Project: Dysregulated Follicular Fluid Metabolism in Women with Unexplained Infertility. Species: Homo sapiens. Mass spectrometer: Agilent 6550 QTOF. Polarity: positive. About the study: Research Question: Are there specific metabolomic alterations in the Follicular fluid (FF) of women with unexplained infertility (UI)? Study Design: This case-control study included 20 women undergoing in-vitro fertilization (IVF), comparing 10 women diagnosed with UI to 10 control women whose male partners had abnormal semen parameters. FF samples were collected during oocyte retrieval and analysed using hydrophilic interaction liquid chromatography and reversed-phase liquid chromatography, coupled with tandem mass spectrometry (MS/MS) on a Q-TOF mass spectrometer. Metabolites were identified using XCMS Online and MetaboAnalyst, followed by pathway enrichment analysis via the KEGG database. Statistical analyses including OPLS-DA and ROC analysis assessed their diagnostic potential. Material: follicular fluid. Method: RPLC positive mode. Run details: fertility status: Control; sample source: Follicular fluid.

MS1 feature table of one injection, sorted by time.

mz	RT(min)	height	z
227.199	10.66	7.8e3	-
509.499	10.66	7.3e3	-
612.472	10.66	6.5e3	-
836.538	10.66	4.7e3	-
714.501	10.66	4.4e3	-
664.531	10.66	4.1e3	-
366.320	10.66	4.1e3	-
657.526	10.66	3.5e3	-
565.399	10.70	1.1e4	-
796.605	10.70	1.0e4	1
752.581	10.70	9.0e3	-
840.631	10.70	7.9e3	-
608.458	10.70	7.1e3	-
438.463	10.70	6.8e3	-
540.530	10.70	6.0e3	-
858.577	10.70	6.0e3	-
631.491	10.70	5.0e3	-
382.437	10.70	4.0e3	-
845.666	10.70	3.8e3	-
634.478	10.70	3.4e3	-
658.524	10.70	3.1e3	-
851.622	10.70	2.6e3	-
822.557	10.77	1.2e4	1
820.547	10.77	1.1e4	1
572.483	10.77	8.2e3	-
738.504	10.77	5.7e3	-
762.503	10.77	5.4e3	-
747.573	10.77	4.6e3	-
801.639	10.77	4.5e3	1
824.636	10.77	4.5e3	-
281.293	10.77	4.2e3	-
847.682	10.77	3.8e3	-
652.445	10.77	3.5e3	-
799.620	10.77	3.5e3	-
864.567	10.77	2.6e3	-
803.591	10.77	2.6e3	-
842.583	10.82	8.8e3	1
466.494	10.82	7.4e3	1
824.573	10.82	7.0e3	1
685.557	10.82	6.3e3	1
